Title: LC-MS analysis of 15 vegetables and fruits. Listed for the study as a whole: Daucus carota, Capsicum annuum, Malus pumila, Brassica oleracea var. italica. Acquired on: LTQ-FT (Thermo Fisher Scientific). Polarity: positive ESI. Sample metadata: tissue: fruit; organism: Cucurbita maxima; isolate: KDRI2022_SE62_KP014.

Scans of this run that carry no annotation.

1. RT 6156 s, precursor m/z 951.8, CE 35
mass/charge,RelativeIntensity
301.1,0.04
377.5,0.04
403.5,0.06
431.3,0.10
432.3,0.07
438.0,0.04
447.1,0.05
489.4,0.03
627.2,0.09
657.4,0.06
907.2,0.03
934.3,0.05
935.9,0.30
936.8,1.00

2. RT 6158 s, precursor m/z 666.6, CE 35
mass/charge,RelativeIntensity
255.1,0.10
337.3,0.26
389.3,0.14
391.7,0.08
435.6,0.11
471.4,0.08
497.6,0.13
506.0,0.09
523.4,0.08
600.5,0.14
605.3,0.18
606.9,0.10
618.4,0.21
634.6,0.08
636.4,0.23
639.6,0.08
648.6,1.00
649.6,0.96

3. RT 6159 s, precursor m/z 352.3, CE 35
mass/charge,RelativeIntensity
317.3,0.05
335.2,1.00

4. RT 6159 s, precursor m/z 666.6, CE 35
mass/charge,RelativeIntensity
239.0,0.14
266.9,0.15
310.2,0.14
355.1,0.23
361.3,0.14
389.1,0.20
413.2,0.34
417.4,0.13
497.4,0.15
587.2,0.13
601.3,0.41
605.2,0.31
619.3,0.42
623.1,0.50
637.3,0.27
649.6,1.00
650.6,0.37
651.4,0.16

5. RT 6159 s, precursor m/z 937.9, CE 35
mass/charge,RelativeIntensity
373.5,0.06
417.2,1.00
430.9,0.26
435.0,0.11
448.6,0.06
453.4,0.09
539.6,0.07
625.8,0.12
669.4,0.05
685.4,0.17
709.6,0.10
740.2,0.05
852.1,0.07
871.1,0.08
878.8,0.15
908.7,0.09
919.7,0.06
937.9,0.09

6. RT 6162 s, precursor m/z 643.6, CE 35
mass/charge,RelativeIntensity
193.0,0.04
285.2,0.04
301.1,0.03
308.4,0.09
309.4,0.04
327.0,0.04
333.4,0.03
335.4,1.00
336.4,0.44
337.5,0.05
567.2,0.04
569.2,0.05
597.4,0.05
611.3,0.03
612.6,0.04
625.4,0.14

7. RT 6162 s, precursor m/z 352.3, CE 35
mass/charge,RelativeIntensity
299.3,0.04
317.3,0.08
334.6,0.13
335.3,1.00

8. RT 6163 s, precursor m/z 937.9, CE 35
mass/charge,RelativeIntensity
387.0,0.05
417.2,1.00
431.2,0.47
433.1,0.10
435.2,0.21
467.5,0.03
501.3,0.04
587.5,0.05
625.4,0.04
669.3,0.06
685.6,0.09
707.1,0.03
723.9,0.03
773.3,0.04
919.7,0.07
937.8,0.20

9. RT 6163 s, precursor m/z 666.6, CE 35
mass/charge,RelativeIntensity
310.3,0.30
311.1,0.17
355.1,0.50
389.4,0.16
398.3,0.15
413.3,0.35
465.2,0.11
497.3,0.35
565.4,0.19
591.2,0.12
601.4,0.33
615.5,0.11
619.4,0.33
622.8,0.40
637.3,0.25
649.6,0.37
650.5,1.00
651.5,0.17

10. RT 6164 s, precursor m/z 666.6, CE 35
mass/charge,RelativeIntensity
335.1,0.04
599.2,0.05
617.2,0.06
647.6,1.00
648.7,0.70

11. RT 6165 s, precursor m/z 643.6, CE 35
mass/charge,RelativeIntensity
301.1,0.06
308.4,0.07
309.3,0.07
327.2,0.08
335.4,1.00
336.4,0.36
337.4,0.07
355.1,0.04
372.0,0.04
445.4,0.05
527.7,0.04
572.9,0.12
612.2,0.03
625.5,0.19
627.6,0.03

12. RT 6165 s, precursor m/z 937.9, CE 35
mass/charge,RelativeIntensity
393.1,0.04
417.2,1.00
431.1,0.49
433.2,0.08
435.2,0.28
449.3,0.14
458.2,0.06
502.5,0.07
598.7,0.05
645.0,0.05
669.0,0.03
684.8,0.06
685.6,0.28
706.5,0.03
888.8,0.03
905.4,0.04
919.8,0.04
937.7,0.17

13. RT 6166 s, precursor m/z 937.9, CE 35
mass/charge,RelativeIntensity
324.9,0.06
341.1,0.05
355.1,0.09
416.5,0.15
417.2,1.00
418.2,0.34
429.1,0.09
430.6,0.13
431.2,0.48
432.0,0.12
433.4,0.09
434.9,0.22
444.9,0.05
449.2,0.14
669.0,0.12
670.4,0.06
685.5,0.26
686.6,0.10

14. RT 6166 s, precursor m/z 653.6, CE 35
mass/charge,RelativeIntensity
201.0,0.30
205.1,0.14
215.1,0.20
219.0,0.13
229.0,0.10
333.3,0.19
355.1,0.44
369.4,0.27
374.3,0.09
383.3,1.00
384.4,0.39
389.3,0.20
390.3,0.12
401.2,0.41
402.3,0.16
605.2,0.19
636.0,0.30
636.7,0.12

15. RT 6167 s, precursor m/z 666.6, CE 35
mass/charge,RelativeIntensity
334.4,0.03
335.4,0.03
413.3,0.03
599.5,0.05
617.5,0.09
621.2,0.03
635.5,0.09
647.6,1.00
648.6,0.76

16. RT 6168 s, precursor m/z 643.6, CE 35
mass/charge,RelativeIntensity
301.1,0.07
308.3,0.10
333.1,0.04
335.3,1.00
336.4,0.30
337.4,0.03
573.2,0.04
585.7,0.12
594.4,0.03
608.0,0.03
625.4,0.11

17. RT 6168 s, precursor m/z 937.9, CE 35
mass/charge,RelativeIntensity
280.9,0.12
341.1,0.11
355.1,0.20
370.9,0.11
417.1,1.00
418.2,0.34
429.1,0.15
431.0,0.48
432.2,0.13
433.2,0.08
435.2,0.29
436.2,0.09
448.4,0.10
458.3,0.09
503.0,0.10
669.2,0.11
685.4,0.29
686.4,0.30

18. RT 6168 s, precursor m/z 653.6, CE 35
mass/charge,RelativeIntensity
201.0,0.25
215.1,0.25
218.9,0.18
229.1,0.12
233.1,0.08
313.2,0.09
333.3,0.15
347.3,0.10
355.1,0.38
369.3,0.16
371.2,0.09
383.2,1.00
384.3,0.34
389.2,0.20
401.1,0.32
402.4,0.19
635.6,0.10
636.5,0.20

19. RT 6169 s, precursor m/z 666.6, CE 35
mass/charge,RelativeIntensity
280.9,0.14
293.2,0.11
355.1,0.62
361.4,0.12
389.3,0.11
497.3,0.27
547.3,0.17
569.5,0.14
580.5,0.17
601.2,0.43
605.4,0.16
608.1,0.16
619.2,0.93
622.8,0.22
632.9,0.13
637.3,0.19
649.9,0.76
650.7,1.00

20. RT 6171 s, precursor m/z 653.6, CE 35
mass/charge,RelativeIntensity
187.0,0.11
200.9,0.29
215.0,0.16
219.0,0.10
233.0,0.14
319.2,0.10
351.1,0.09
355.1,0.24
369.2,0.14
372.8,0.09
383.3,1.00
384.2,0.29
401.1,0.18
402.2,0.12
406.9,0.14
587.3,0.10
635.7,0.15
636.5,0.19

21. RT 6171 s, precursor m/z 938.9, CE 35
mass/charge,RelativeIntensity
266.9,0.24
281.0,0.24
324.9,0.21
340.9,0.23
355.1,0.43
370.9,0.12
385.6,0.15
417.2,1.00
418.1,0.26
428.9,0.58
431.1,0.40
434.3,0.12
435.2,0.12
472.1,0.11
503.1,0.17
670.0,0.11
685.1,0.14
685.8,0.20

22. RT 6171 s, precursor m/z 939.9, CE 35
mass/charge,RelativeIntensity
267.1,0.21
281.3,0.38
325.7,0.28
340.9,0.45
342.1,0.39
355.0,0.80
356.1,0.33
417.0,1.00
418.1,0.42
419.1,0.60
429.0,0.30
430.2,0.80
432.8,0.37
435.2,0.38
446.5,0.33
449.0,0.28
853.5,0.25
880.2,0.21

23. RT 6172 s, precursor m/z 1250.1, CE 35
mass/charge,RelativeIntensity
491.1,0.04
729.4,0.08
743.5,0.17
981.5,0.34
982.9,0.04
995.6,0.52
996.8,0.05
1233.2,0.08
1233.8,1.00
1234.8,0.19

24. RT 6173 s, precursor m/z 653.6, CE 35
mass/charge,RelativeIntensity
186.9,0.13
201.0,0.14
215.1,0.16
219.0,0.13
319.3,0.11
333.3,0.14
355.4,0.16
369.2,0.20
383.2,1.00
389.3,0.21
401.3,0.25
406.9,0.11
443.4,0.09
549.0,0.11
563.4,0.15
603.7,0.10
634.8,0.22
635.5,0.53

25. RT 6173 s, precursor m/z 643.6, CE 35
mass/charge,RelativeIntensity
195.0,0.13
301.3,0.10
309.5,0.12
327.3,0.09
335.4,1.00
336.4,0.83
337.4,0.30
357.1,0.08
527.3,0.08
528.3,0.08
577.2,0.10
581.3,0.11
594.6,0.18
595.4,0.11
599.1,0.08
609.3,0.08
612.8,0.10
626.3,0.34

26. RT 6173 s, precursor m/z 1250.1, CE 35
mass/charge,RelativeIntensity
477.4,0.08
731.5,0.08
743.6,0.27
911.7,0.08
973.6,0.22
981.3,0.24
982.0,0.31
995.6,0.74
1006.0,0.07
1013.2,0.14
1026.0,0.11
1048.3,0.06
1090.0,0.07
1092.2,0.07
1133.6,0.21
1203.6,0.09
1233.8,1.00
1250.3,0.64

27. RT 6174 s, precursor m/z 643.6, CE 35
mass/charge,RelativeIntensity
209.2,0.12
217.2,0.12
335.3,0.53
336.5,0.33
337.5,0.16
338.4,0.13
363.1,0.15
401.2,0.18
453.4,0.15
570.9,0.18
573.6,0.12
585.3,0.31
587.8,0.17
595.9,0.16
599.5,0.34
601.3,0.16
627.4,1.00
628.7,0.32

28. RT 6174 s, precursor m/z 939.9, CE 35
mass/charge,RelativeIntensity
324.9,0.53
326.1,0.52
342.1,0.29
355.0,0.34
370.7,0.77
371.8,0.55
381.3,0.30
417.2,0.67
418.2,0.42
419.3,0.35
429.1,1.00
430.0,0.58
433.1,0.28
502.9,0.26
671.5,0.48
790.4,0.43
872.6,0.35
889.6,0.46

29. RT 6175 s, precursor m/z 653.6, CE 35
mass/charge,RelativeIntensity
201.1,0.18
215.0,0.18
243.1,0.07
323.4,0.08
333.3,0.11
355.3,0.19
369.5,0.11
371.2,0.10
383.3,1.00
389.3,0.21
401.2,0.17
406.9,0.10
563.3,0.17
597.0,0.08
603.5,0.08
604.4,0.07
634.8,0.23
635.6,0.29

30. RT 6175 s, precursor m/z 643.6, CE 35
mass/charge,RelativeIntensity
291.1,0.08
309.4,0.19
335.4,1.00
336.4,0.83
337.4,0.35
358.2,0.08
371.0,0.13
372.7,0.10
395.4,0.12
419.1,0.09
477.7,0.08
523.0,0.10
561.2,0.14
577.2,0.16
595.1,0.30
613.0,0.19
626.5,0.47
627.4,0.19

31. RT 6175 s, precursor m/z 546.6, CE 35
mass/charge,RelativeIntensity
294.2,0.04
295.3,0.04
296.3,1.00
297.3,0.21
479.2,0.03
496.9,0.03
528.4,0.07
546.7,0.10

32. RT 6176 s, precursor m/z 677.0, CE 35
mass/charge,RelativeIntensity
283.0,0.21
297.5,0.23
309.3,0.20
311.1,0.18
447.5,0.35
469.4,0.17
547.2,0.28
557.2,0.18
609.5,0.98
617.4,0.24
618.6,0.18
627.2,0.32
630.8,0.29
633.4,0.28
640.5,0.26
645.3,0.27
658.4,1.00
659.4,0.41

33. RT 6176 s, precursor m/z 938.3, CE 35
mass/charge,RelativeIntensity
344.9,0.28
355.1,0.19
371.1,0.19
417.2,1.00
418.2,0.28
429.2,0.21
431.0,0.43
435.2,0.24
591.4,0.20
625.3,0.41
642.4,0.18
726.0,0.18
769.2,0.18
852.8,0.23
880.2,0.17
894.7,0.21
919.7,0.53
920.7,0.27

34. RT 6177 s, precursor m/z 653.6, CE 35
mass/charge,RelativeIntensity
191.0,0.08
201.0,0.23
215.1,0.18
219.0,0.14
313.1,0.11
323.2,0.10
327.2,0.12
333.2,0.12
341.3,0.13
355.2,0.16
369.3,0.15
383.3,1.00
389.3,0.22
401.1,0.20
603.3,0.10
604.4,0.12
634.8,0.19
635.6,0.23

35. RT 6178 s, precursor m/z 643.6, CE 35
mass/charge,RelativeIntensity
255.0,0.08
283.1,0.08
305.5,0.09
307.5,0.12
327.2,0.07
335.4,0.94
336.4,1.00
337.4,0.57
357.1,0.10
373.1,0.14
429.1,0.17
549.2,0.08
559.2,0.14
577.2,0.18
594.9,0.22
598.5,0.18
626.3,0.35
627.3,0.14

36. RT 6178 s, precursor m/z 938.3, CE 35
mass/charge,RelativeIntensity
325.0,0.37
341.0,0.23
355.2,0.44
373.2,0.19
417.2,1.00
418.5,0.16
429.0,0.84
431.1,0.60
432.4,0.19
561.0,0.16
599.5,0.21
625.5,0.87
669.1,0.17
685.5,0.20
834.4,0.20
849.3,0.18
852.6,0.17
920.3,0.24

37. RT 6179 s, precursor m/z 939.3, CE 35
mass/charge,RelativeIntensity
351.1,0.33
356.0,0.47
415.4,0.24
417.2,0.63
418.2,0.36
429.3,0.78
430.7,0.25
446.0,0.26
449.8,1.00
519.4,0.36
625.5,0.65
642.1,0.50
685.3,0.31
785.6,0.39
855.6,0.40
879.8,0.28
904.7,0.24
921.0,0.82

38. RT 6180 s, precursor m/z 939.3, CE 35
mass/charge,RelativeIntensity
267.0,0.42
371.4,0.48
418.1,0.19
428.9,0.58
430.0,0.65
431.2,0.19
445.8,0.23
465.2,0.20
549.0,0.20
625.8,0.58
626.5,1.00
642.3,0.36
644.0,0.45
663.7,0.21
667.0,0.25
861.7,0.29
864.5,0.17
880.5,0.20

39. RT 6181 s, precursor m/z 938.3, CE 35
mass/charge,RelativeIntensity
281.1,0.16
325.1,0.10
341.0,0.13
355.0,0.12
371.0,0.06
416.5,0.08
417.2,0.17
429.0,0.21
431.1,0.21
458.4,0.05
625.5,1.00
642.5,0.15
643.5,0.07
661.7,0.05
821.7,0.07
863.6,0.07
888.4,0.11
919.4,0.08

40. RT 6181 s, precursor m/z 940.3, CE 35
mass/charge,RelativeIntensity
327.0,0.40
341.8,0.32
370.8,0.30
414.5,0.32
429.0,0.65
450.9,0.44
469.2,0.38
626.4,0.39
627.6,1.00
643.5,0.30
667.6,0.36
679.2,0.32
687.7,0.34
749.1,0.46
766.8,0.39
779.2,0.33
905.8,0.32
921.9,0.89

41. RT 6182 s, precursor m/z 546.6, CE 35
mass/charge,RelativeIntensity
294.3,0.05
296.3,1.00
297.4,0.21
497.3,0.04
514.9,0.05
528.3,0.05
546.6,0.16

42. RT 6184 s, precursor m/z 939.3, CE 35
mass/charge,RelativeIntensity
325.2,0.12
325.9,0.11
340.9,0.09
355.1,0.13
370.9,0.14
417.2,0.11
429.0,0.23
430.1,0.27
432.3,0.12
444.6,0.18
625.6,0.77
626.5,1.00
642.6,0.21
643.8,0.37
724.6,0.11
735.7,0.08
857.4,0.10
921.4,0.08

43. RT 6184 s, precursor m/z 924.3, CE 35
mass/charge,RelativeIntensity
451.3,0.40
521.8,0.42
592.6,0.40
599.0,0.48
632.5,0.42
633.3,0.53
699.6,0.46
710.6,0.45
727.8,0.56
730.3,0.46
779.5,0.62
784.9,0.45
846.9,0.59
860.3,0.55
864.5,0.59
888.3,0.43
906.5,0.49
907.3,1.00

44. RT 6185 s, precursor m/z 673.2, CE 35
mass/charge,RelativeIntensity
221.2,0.28
241.3,0.32
251.2,0.24
305.4,0.24
327.2,0.41
335.6,0.27
365.2,0.37
459.1,0.52
519.6,0.24
549.5,0.32
567.3,0.28
605.1,0.69
613.5,0.65
615.7,0.59
623.3,0.60
627.6,0.27
654.4,1.00
655.6,0.87

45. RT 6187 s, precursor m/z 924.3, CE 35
mass/charge,RelativeIntensity
289.3,0.34
352.2,0.34
402.9,0.47
489.5,0.42
567.0,0.37
604.5,0.58
615.0,0.49
649.4,0.35
650.3,0.32
691.8,0.41
723.4,0.41
837.4,0.46
842.5,0.81
866.7,0.43
874.8,0.33
905.4,0.53
906.8,1.00
924.1,0.39

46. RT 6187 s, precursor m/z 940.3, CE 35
mass/charge,RelativeIntensity
282.3,0.10
356.8,0.15
412.3,0.11
418.1,0.19
429.0,0.18
430.1,0.12
431.0,0.23
436.0,0.10
445.1,0.15
557.5,0.11
626.3,0.45
627.6,1.00
643.3,0.17
645.1,0.19
656.6,0.13
854.8,0.09
865.8,0.58
872.5,0.11

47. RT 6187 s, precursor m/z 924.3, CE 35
mass/charge,RelativeIntensity
349.5,0.15
392.5,0.18
489.4,0.41
639.7,0.23
659.4,0.32
688.3,0.20
719.0,0.30
745.1,0.15
753.4,0.18
797.0,0.43
823.4,0.19
826.7,0.19
861.7,0.61
865.2,0.39
867.5,0.22
879.6,0.22
907.6,1.00
908.8,0.20

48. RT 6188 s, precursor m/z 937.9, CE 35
mass/charge,RelativeIntensity
373.3,0.10
417.1,0.06
429.3,0.12
446.9,0.03
625.4,1.00
642.9,0.38
665.8,0.09
678.0,0.04
835.7,0.04
863.8,0.18
919.6,0.04

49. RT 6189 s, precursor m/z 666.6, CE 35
mass/charge,RelativeIntensity
197.9,0.13
261.5,0.18
395.3,0.22
396.0,0.14
500.6,0.12
547.2,0.12
598.6,0.14
599.5,0.13
600.7,0.29
604.4,0.14
607.1,0.17
608.2,0.13
618.0,0.48
621.2,0.13
622.2,0.18
635.3,0.16
636.2,0.18
649.4,1.00

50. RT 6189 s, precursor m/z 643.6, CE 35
mass/charge,RelativeIntensity
220.9,0.03
301.1,0.04
308.4,0.05
327.2,0.05
335.4,1.00
336.4,0.48
356.2,0.03
487.6,0.04
580.2,0.04
585.6,0.06
594.0,0.04
612.1,0.07
625.4,0.14
626.4,0.04
643.6,0.04

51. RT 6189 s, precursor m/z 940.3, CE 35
mass/charge,RelativeIntensity
341.0,0.22
342.1,0.20
354.9,0.21
372.0,0.10
373.0,0.17
418.9,0.17
429.0,0.29
430.3,0.14
461.6,0.15
489.3,0.19
579.6,0.11
625.4,0.13
626.7,0.65
627.7,1.00
643.3,0.18
751.4,0.25
865.7,0.35
921.6,0.23

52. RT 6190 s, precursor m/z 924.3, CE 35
mass/charge,RelativeIntensity
303.4,0.49
326.2,0.59
430.2,0.51
546.4,0.64
610.9,0.55
679.6,0.75
686.8,0.52
707.8,0.45
718.5,0.63
724.7,0.43
831.2,0.94
833.2,0.71
837.4,0.70
849.6,1.00
865.7,0.72
888.5,0.60
905.7,0.54
907.4,0.59

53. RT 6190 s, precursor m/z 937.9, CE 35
mass/charge,RelativeIntensity
373.3,0.11
417.2,0.18
429.5,0.07
431.1,0.04
515.2,0.03
625.5,1.00
642.7,0.30
665.6,0.06
683.9,0.04
863.7,0.09
894.1,0.03
937.5,0.04

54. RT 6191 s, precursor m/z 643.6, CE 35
mass/charge,RelativeIntensity
308.3,0.07
335.3,1.00
336.4,0.36
337.3,0.05
576.0,0.04
583.4,0.05
585.5,0.08
593.8,0.07
594.5,0.07
607.0,0.03
625.4,0.10

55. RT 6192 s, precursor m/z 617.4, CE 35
mass/charge,RelativeIntensity
295.3,0.06
308.3,0.17
309.4,0.77
310.5,0.07
325.0,0.11
327.3,0.06
335.3,0.55
336.4,0.09
387.3,0.06
391.2,0.09
431.2,0.15
525.4,0.06
559.4,0.17
563.6,0.07
581.5,0.16
599.4,1.00
602.4,0.08
617.3,0.11

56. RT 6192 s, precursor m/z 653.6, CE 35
mass/charge,RelativeIntensity
191.0,0.26
201.2,0.26
215.0,0.30
333.2,0.31
341.1,0.22
355.2,0.25
369.3,0.21
370.3,0.22
383.3,1.00
384.3,0.64
389.3,0.48
401.3,0.46
402.2,0.23
549.4,0.18
605.3,0.53
623.4,0.27
636.5,0.91
637.8,0.22

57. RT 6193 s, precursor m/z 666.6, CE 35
mass/charge,RelativeIntensity
420.6,0.17
489.7,0.14
557.1,0.10
563.7,0.13
580.2,0.17
585.3,0.11
599.4,0.30
603.5,0.18
607.6,0.19
610.4,0.15
617.3,1.00
621.5,0.12
633.4,0.11
634.4,0.58
635.5,0.30
647.4,0.20
648.6,0.69
649.7,0.17

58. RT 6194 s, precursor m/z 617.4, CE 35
mass/charge,RelativeIntensity
221.0,0.19
253.3,0.08
292.4,0.07
309.4,0.46
313.2,0.08
335.4,0.63
336.3,0.15
420.6,0.07
431.4,0.12
538.5,0.07
543.4,0.07
557.5,0.07
558.8,0.11
559.6,0.08
567.6,0.09
581.7,0.11
598.9,0.30
599.5,1.00

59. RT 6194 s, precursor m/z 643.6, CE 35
mass/charge,RelativeIntensity
308.5,0.08
335.3,1.00
336.3,0.35
389.5,0.03
555.2,0.04
576.4,0.03
585.6,0.10
594.3,0.06
598.0,0.04
625.4,0.16
626.4,0.04
643.7,0.08

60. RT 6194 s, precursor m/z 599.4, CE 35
mass/charge,RelativeIntensity
221.0,0.60
222.2,0.37
314.2,0.22
366.3,0.17
391.3,0.31
392.2,0.35
414.4,0.16
419.4,0.18
420.5,0.43
431.3,0.17
432.3,0.44
444.3,0.16
508.4,0.24
533.1,0.27
544.5,0.38
564.4,0.22
581.8,0.30
582.5,1.00

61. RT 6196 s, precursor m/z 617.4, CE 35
mass/charge,RelativeIntensity
209.2,0.08
220.9,0.13
235.2,0.07
299.2,0.13
307.2,0.10
309.4,0.40
310.4,0.16
335.4,0.55
336.4,0.08
391.0,0.21
431.2,0.13
524.5,0.11
525.4,0.13
543.4,0.08
559.4,0.24
581.4,0.07
598.6,0.29
599.4,1.00

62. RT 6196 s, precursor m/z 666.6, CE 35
mass/charge,RelativeIntensity
255.4,0.29
327.2,0.44
479.5,0.25
491.4,0.22
590.9,0.22
594.4,0.28
599.1,0.60
599.8,0.71
603.5,0.61
606.5,0.26
610.4,0.32
617.2,0.80
617.9,0.33
634.7,0.53
635.4,0.83
647.6,0.47
648.5,1.00
649.4,0.56

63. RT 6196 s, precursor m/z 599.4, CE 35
mass/charge,RelativeIntensity
181.0,0.15
221.2,0.52
222.1,0.32
251.1,0.18
300.3,0.19
365.3,0.19
387.2,0.17
391.1,0.19
392.3,0.36
414.2,0.13
420.4,0.37
431.2,0.15
432.3,0.29
508.4,0.24
542.4,0.14
544.3,0.35
564.4,0.21
582.4,1.00

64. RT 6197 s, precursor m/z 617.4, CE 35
mass/charge,RelativeIntensity
203.2,0.09
221.0,0.12
287.3,0.07
301.2,0.13
309.4,0.09
318.2,0.10
330.9,0.09
391.4,0.07
432.2,0.11
526.3,0.20
527.4,0.11
544.4,0.11
551.4,0.12
558.9,0.07
581.6,0.08
582.5,0.09
599.8,0.16
600.5,1.00

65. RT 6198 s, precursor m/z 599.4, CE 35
mass/charge,RelativeIntensity
203.1,0.16
221.1,0.54
222.1,0.34
247.2,0.16
250.9,0.13
299.3,0.15
300.2,0.15
391.3,0.27
392.4,0.22
414.4,0.14
419.3,0.17
420.4,0.35
432.4,0.17
508.3,0.20
544.3,0.31
564.6,0.17
581.6,0.16
582.4,1.00

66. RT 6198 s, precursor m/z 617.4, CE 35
mass/charge,RelativeIntensity
221.0,0.08
229.2,0.07
300.2,0.07
309.6,0.16
310.4,0.16
315.3,0.08
327.2,0.07
335.4,0.15
336.4,0.10
525.8,0.08
526.5,0.07
550.7,0.07
551.4,0.07
559.6,0.06
560.3,0.10
569.0,0.07
582.2,0.10
600.4,1.00

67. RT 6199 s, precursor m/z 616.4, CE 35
mass/charge,RelativeIntensity
207.1,0.12
221.0,0.30
287.2,0.12
299.1,0.13
307.4,0.18
308.4,0.13
309.4,0.21
335.4,0.22
390.4,0.19
430.4,0.15
445.3,0.26
514.4,0.11
523.4,0.27
524.4,0.50
536.4,0.12
558.4,0.12
597.4,0.25
598.4,1.00

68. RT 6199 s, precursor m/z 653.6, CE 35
mass/charge,RelativeIntensity
190.8,0.16
201.0,0.36
215.0,0.26
218.9,0.15
229.2,0.19
285.2,0.09
323.4,0.10
333.3,0.16
341.2,0.16
355.3,0.26
369.4,0.18
383.3,1.00
389.3,0.17
401.2,0.51
604.3,0.41
622.1,0.16
635.1,0.28
635.8,0.19

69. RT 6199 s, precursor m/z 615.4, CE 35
mass/charge,RelativeIntensity
221.1,0.24
247.2,0.06
261.3,0.08
299.2,0.08
307.3,0.24
333.4,0.07
389.2,0.11
407.3,0.10
411.3,0.10
429.4,0.06
435.2,0.08
505.5,0.09
509.3,0.10
523.3,1.00
541.4,0.09
557.4,0.07
579.4,0.10
597.4,0.95

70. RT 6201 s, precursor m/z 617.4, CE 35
mass/charge,RelativeIntensity
220.8,0.10
308.3,0.07
309.3,0.20
310.4,0.13
314.6,0.07
315.4,0.07
327.3,0.16
336.2,0.20
337.3,0.11
392.2,0.18
414.4,0.08
432.3,0.15
526.5,0.17
527.6,0.10
560.4,0.21
569.2,0.19
599.4,0.11
600.4,1.00

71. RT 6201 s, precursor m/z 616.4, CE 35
mass/charge,RelativeIntensity
207.0,0.13
221.1,0.38
234.1,0.16
275.2,0.14
287.0,0.29
307.4,0.12
309.3,0.36
335.4,0.37
352.4,0.13
390.3,0.16
445.3,0.28
514.3,0.22
523.3,0.47
524.3,0.79
558.5,0.13
579.9,0.12
597.6,0.68
598.4,1.00

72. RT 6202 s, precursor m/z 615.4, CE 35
mass/charge,RelativeIntensity
221.1,0.19
247.1,0.07
287.2,0.07
307.3,0.23
308.5,0.08
333.4,0.12
387.3,0.07
389.3,0.17
407.2,0.12
429.4,0.07
505.4,0.13
509.4,0.12
523.4,1.00
541.3,0.11
557.5,0.13
579.4,0.11
596.8,0.07
597.5,0.82

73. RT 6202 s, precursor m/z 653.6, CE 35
mass/charge,RelativeIntensity
201.0,0.25
243.1,0.10
313.1,0.11
327.3,0.13
355.3,0.24
369.3,0.16
383.4,1.00
389.4,0.12
401.1,0.27
407.0,0.11
563.4,0.14
586.4,0.13
603.2,0.17
604.3,0.18
621.3,0.11
634.8,0.11
635.5,0.32
636.2,0.11

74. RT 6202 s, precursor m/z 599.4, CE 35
mass/charge,RelativeIntensity
198.2,0.13
221.0,0.21
222.2,0.25
223.3,0.12
289.2,0.12
378.3,0.16
379.4,0.12
388.2,0.18
392.1,0.13
393.3,0.31
421.4,0.19
432.4,0.15
433.4,0.20
509.5,0.12
543.2,0.16
545.1,0.15
552.3,0.12
583.4,1.00
